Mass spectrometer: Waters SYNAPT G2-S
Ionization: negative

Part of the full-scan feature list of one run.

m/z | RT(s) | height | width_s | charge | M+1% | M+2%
551.243 | 576 | 1.0e3 | 27 | 1 | 44 | -
241.217 | 576 | 4.3e2 | 9 | - | - | -
431.152 | 576 | 3.0e2 | 21 | - | - | -
367.262 | 577 | 2.2e3 | 3 | - | - | -
585.360 | 577 | 6.6e2 | 5 | - | - | -
135.971 | 577 | 6.0e2 | 28 | - | - | -
443.299 | 579 | 5.5e2 | 7 | - | - | -
251.130 | 579 | 3.5e2 | 16 | - | - | -
433.330 | 580 | 1.5e3 | 5 | - | - | -
264.934 | 580 | 5.5e2 | 43 | - | - | -
341.141 | 581 | 5.5e3 | 5 | 1 | 20 | -
339.198 | 581 | 5.0e2 | 40 | - | - | -
309.204 | 581 | 3.1e2 | 6 | - | - | -
457.313 | 582 | 1.2e3 | 5 | - | - | -
379.266 | 582 | 7.1e2 | 43 | - | - | -
306.917 | 582 | 3.4e2 | 29 | - | - | -
279.233 | 584 | 1.4e3 | 5 | - | - | -
379.156 | 584 | 1.2e3 | 6 | - | - | -
377.271 | 584 | 8.8e2 | 29 | - | - | -
121.029 | 584 | 3.0e2 | 8 | - | - | -
369.173 | 584 | 3.0e2 | 19 | - | - | -
484.871 | 585 | 3.2e2 | 10 | - | - | -
377.270 | 586 | 9.0e2 | 41 | - | - | -
209.079 | 588 | 5.5e2 | 34 | - | - | -
138.019 | 588 | 3.0e2 | 9 | - | - | -
367.156 | 589 | 1.1e3 | 9 | 1 | 21 | -
267.233 | 589 | 6.5e2 | 7 | - | - | -
337.204 | 589 | 3.4e2 | 19 | - | - | -
332.920 | 591 | 5.0e2 | 47 | - | - | -
613.389 | 592 | 3.8e2 | 12 | - | - | -
485.346 | 593 | 9.8e2 | 7 | - | - | -
471.330 | 593 | 3.3e2 | 15 | - | - | -
431.190 | 597 | 1.0e3 | 49 | - | - | -
168.989 | 597 | 6.1e2 | 27 | - | - | -
491.355 | 598 | 5.1e2 | 23 | - | - | -
179.071 | 598 | 3.2e2 | 52 | - | - | -
355.157 | 599 | 3.1e4 | 4 | 1 | 27 | 7
255.233 | 599 | 2.9e3 | 4 | - | - | -
353.162 | 599 | 1.3e3 | 4 | - | - | -
499.357 | 600 | 1.2e3 | 4 | 1 | 35 | -
135.971 | 601 | 9.5e2 | 44 | - | - | -
499.364 | 602 | 6.1e2 | 6 | - | - | -
267.143 | 602 | 5.3e2 | 6 | - | - | -
114.934 | 602 | 4.7e2 | 11 | - | - | -
349.234 | 602 | 4.0e2 | 5 | - | - | -
381.172 | 603 | 5.6e3 | 6 | 1 | 30 | -
281.247 | 603 | 1.7e3 | 6 | - | - | -
218.986 | 603 | 3.5e2 | 69 | - | - | -
146.965 | 604 | 5.1e2 | 11 | - | - | -
737.589 | 606 | 3.3e2 | 31 | - | - | -
353.145 | 607 | 3.3e2 | 8 | - | - | -
196.984 | 609 | 3.7e2 | 26 | - | - | -
369.172 | 610 | 1.6e3 | 5 | - | - | -
187.097 | 610 | 5.5e2 | 62 | - | - | -
184.864 | 610 | 3.5e2 | 50 | - | - | -
423.325 | 611 | 1.2e3 | 3 | - | - | -
272.821 | 611 | 3.2e2 | 32 | - | - | -
117.929 | 612 | 1.1e3 | 52 | - | - | -
128.928 | 613 | 9.9e2 | 16 | - | - | -
433.330 | 613 | 9.9e2 | 3 | - | - | -
655.438 | 613 | 4.3e2 | 5 | - | - | -
145.931 | 613 | 3.4e2 | 31 | - | - | -
553.282 | 613 | 3.3e2 | 9 | - | - | -
365.071 | 614 | 1.2e3 | 12 | 1 | 28 | -
421.037 | 614 | 5.2e2 | 13 | - | - | -
307.157 | 614 | 3.6e2 | 12 | - | - | -
265.147 | 615 | 7.9e4 | 12 | 1 | 10 | 5
333.134 | 615 | 2.2e3 | 14 | 1 | 18 | -
349.109 | 615 | 4.1e2 | 12 | - | - | -
405.064 | 617 | 9.3e2 | 11 | 1 | 40 | -
323.105 | 617 | 7.7e2 | 11 | - | - | -
256.846 | 617 | 6.7e2 | 20 | - | - | -
268.147 | 617 | 4.6e2 | 13 | - | - | -
369.172 | 618 | 8.0e2 | 6 | 1 | 30 | -
433.059 | 618 | 6.6e2 | 12 | - | - | -
350.124 | 618 | 6.6e2 | 11 | - | - | -
199.851 | 619 | 5.9e2 | 62 | - | - | -
200.859 | 620 | 2.3e3 | 90 | - | - | -
217.853 | 620 | 5.4e2 | 14 | - | - | -
201.906 | 620 | 3.5e2 | 28 | - | - | -
116.928 | 621 | 7.1e3 | 140 | - | - | -
669.454 | 621 | 1.6e3 | 4 | - | - | -
381.174 | 621 | 4.2e2 | 14 | - | - | -
216.854 | 623 | 1.8e3 | 71 | - | - | -
201.859 | 623 | 6.8e2 | 54 | - | - | -
431.186 | 623 | 3.7e2 | 7 | 1 | 41 | -
284.840 | 623 | 3.0e2 | 23 | - | - | -
118.927 | 624 | 5.0e2 | 12 | - | - | -
321.209 | 624 | 3.0e2 | 22 | - | - | -
433.185 | 625 | 8.0e2 | 24 | - | - | -
135.895 | 625 | 4.7e2 | 22 | - | - | -
209.080 | 625 | 3.5e2 | 20 | - | - | -
222.840 | 626 | 6.6e2 | 18 | - | - | -
238.815 | 628 | 3.0e2 | 29 | - | - | -
306.822 | 629 | 5.9e2 | 21 | - | - | -
374.816 | 629 | 3.0e2 | 11 | - | - | -
248.973 | 630 | 3.3e2 | 80 | - | - | -
434.187 | 630 | 3.1e2 | 13 | - | - | -
298.155 | 631 | 1.1e3 | 16 | - | - | -
144.923 | 632 | 2.3e3 | 99 | - | - | -
100.926 | 632 | 3.0e2 | 16 | - | - | -
145.924 | 633 | 4.7e2 | 11 | - | - | -
239.835 | 634 | 4.3e2 | 25 | - | - | -
312.836 | 634 | 4.2e2 | 11 | - | - | -
431.191 | 634 | 4.0e2 | 34 | - | - | -
299.150 | 634 | 3.6e2 | 7 | - | - | -
297.152 | 635 | 5.0e3 | 16 | - | - | -
377.160 | 635 | 1.5e3 | 11 | - | - | -
453.392 | 635 | 7.5e2 | 9 | - | - | -
477.083 | 635 | 3.5e2 | 14 | - | - | -
309.173 | 636 | 3.3e4 | 10 | 1 | 15 | -
369.299 | 636 | 9.7e2 | 5 | 1 | 28 | -
449.089 | 636 | 5.0e2 | 9 | - | - | -
347.149 | 636 | 3.8e2 | 14 | - | - | -
367.132 | 636 | 3.4e2 | 12 | - | - | -
465.062 | 636 | 3.2e2 | 9 | - | - | -
393.134 | 636 | 3.1e2 | 10 | - | - | -
279.163 | 637 | 7.9e3 | 13 | 1 | 14 | 5
238.835 | 637 | 1.5e3 | 69 | - | - | -
409.097 | 637 | 6.0e2 | 11 | - | - | -
394.148 | 637 | 3.7e2 | 7 | - | - | -
365.138 | 639 | 3.8e2 | 14 | - | - | -
379.156 | 639 | 3.0e2 | 10 | - | - | -
383.187 | 640 | 1.3e4 | 5 | 1 | 28 | 6
283.263 | 640 | 3.0e3 | 5 | 1 | 21 | -
381.193 | 640 | 5.4e2 | 6 | - | - | -
198.865 | 640 | 3.8e2 | 30 | - | - | -
409.310 | 641 | 3.4e3 | 4 | 1 | 32 | -
695.541 | 641 | 3.6e2 | 33 | 1 | 55 | -
202.858 | 643 | 3.9e2 | 6 | - | - | -
101.933 | 644 | 4.0e2 | 35 | - | - | -
421.186 | 646 | 1.1e3 | 10 | - | - | -
453.124 | 646 | 4.6e2 | 11 | - | - | -
353.199 | 647 | 1.9e4 | 10 | 1 | 17 | 6
136.892 | 647 | 1.0e3 | 111 | - | - | -
100.934 | 652 | 2.1e3 | 116 | - | - | -
383.315 | 652 | 8.2e2 | 4 | - | - | -
397.224 | 653 | 1.1e4 | 9 | 1 | 22 | 6
465.212 | 653 | 5.7e2 | 9 | - | - | -
421.224 | 654 | 3.7e3 | 9 | 1 | 25 | 8
256.848 | 654 | 3.4e2 | 13 | - | - | -
497.145 | 654 | 3.3e2 | 9 | - | - | -
311.167 | 655 | 1.8e4 | 18 | 1 | 18 | 5
367.357 | 655 | 6.3e2 | 5 | - | - | -
393.102 | 656 | 9.5e2 | 10 | 1 | 24 | -
433.094 | 656 | 5.9e2 | 11 | 1 | 30 | -
194.906 | 656 | 5.1e2 | 27 | - | - | -
369.126 | 656 | 3.0e2 | 15 | - | - | -
323.188 | 657 | 2.6e3 | 9 | 1 | 16 | -
378.155 | 657 | 6.0e2 | 10 | - | - | -
377.138 | 657 | 5.0e2 | 9 | - | - | -
293.178 | 658 | 7.8e4 | 9 | 1 | 13 | 4
361.165 | 658 | 2.5e3 | 10 | 1 | 17 | -
379.154 | 658 | 9.0e2 | 21 | 1 | 20 | 22
411.092 | 658 | 7.4e2 | 14 | 1 | 18 | -
183.012 | 658 | 6.4e2 | 21 | - | - | -
441.250 | 659 | 5.5e3 | 10 | 1 | 22 | 8
353.134 | 659 | 5.3e2 | 7 | - | - | -
179.071 | 659 | 3.5e2 | 24 | - | - | -
485.276 | 661 | 3.7e3 | 11 | 1 | 25 | 9
351.137 | 661 | 4.6e2 | 12 | - | - | -
461.089 | 661 | 4.4e2 | 12 | - | - | -
477.062 | 661 | 4.3e2 | 5 | - | - | -
449.066 | 661 | 3.2e2 | 13 | - | - | -
529.300 | 662 | 1.7e3 | 10 | 1 | 38 | -
697.486 | 662 | 4.1e2 | 7 | - | - | -
617.352 | 662 | 3.2e2 | 11 | - | - | -
573.326 | 663 | 7.7e2 | 10 | 1 | 31 | -
145.930 | 663 | 3.4e2 | 7 | - | - | -
367.214 | 669 | 1.9e3 | 9 | 1 | 17 | -
168.989 | 670 | 5.1e2 | 8 | - | - | -
333.133 | 672 | 3.6e2 | 14 | - | - | -
491.355 | 672 | 3.2e2 | 22 | - | - | -
667.509 | 673 | 6.1e2 | 11 | - | - | -
465.098 | 675 | 3.7e2 | 13 | - | - | -
327.180 | 677 | 1.5e3 | 21 | 1 | 12 | -
411.240 | 677 | 1.0e3 | 13 | 1 | 21 | -
254.810 | 678 | 4.4e2 | 18 | - | - | -
337.204 | 679 | 1.3e4 | 11 | 1 | 22 | 3
325.183 | 680 | 2.1e4 | 20 | 1 | 18 | 3
307.193 | 680 | 2.3e3 | 15 | 1 | 15 | -
405.191 | 680 | 5.8e2 | 10 | - | - | -
425.107 | 680 | 4.6e2 | 16 | - | - | -
493.095 | 680 | 3.2e2 | 8 | - | - | -
383.142 | 680 | 3.0e2 | 16 | - | - | -
393.170 | 681 | 9.7e2 | 23 | 1 | 31 | 23
187.098 | 684 | 5.9e2 | 40 | - | - | -
455.266 | 684 | 5.7e2 | 11 | - | - | -
467.407 | 686 | 4.2e2 | 4 | - | - | -
397.330 | 688 | 2.0e3 | 4 | 1 | 17 | -
465.314 | 688 | 3.6e2 | 6 | - | - | -
193.087 | 689 | 6.8e2 | 78 | - | - | -
491.360 | 689 | 3.4e2 | 7 | - | - | -
266.147 | 691 | 4.3e2 | 11 | - | - | -
381.230 | 694 | 4.9e3 | 12 | 1 | 26 | 9
118.926 | 694 | 3.2e2 | 30 | - | - | -
128.928 | 696 | 1.3e3 | 14 | - | - | -
449.211 | 697 | 3.0e2 | 10 | - | - | -
349.204 | 698 | 9.0e2 | 10 | 1 | 20 | -
407.186 | 702 | 4.5e2 | 20 | - | - | -
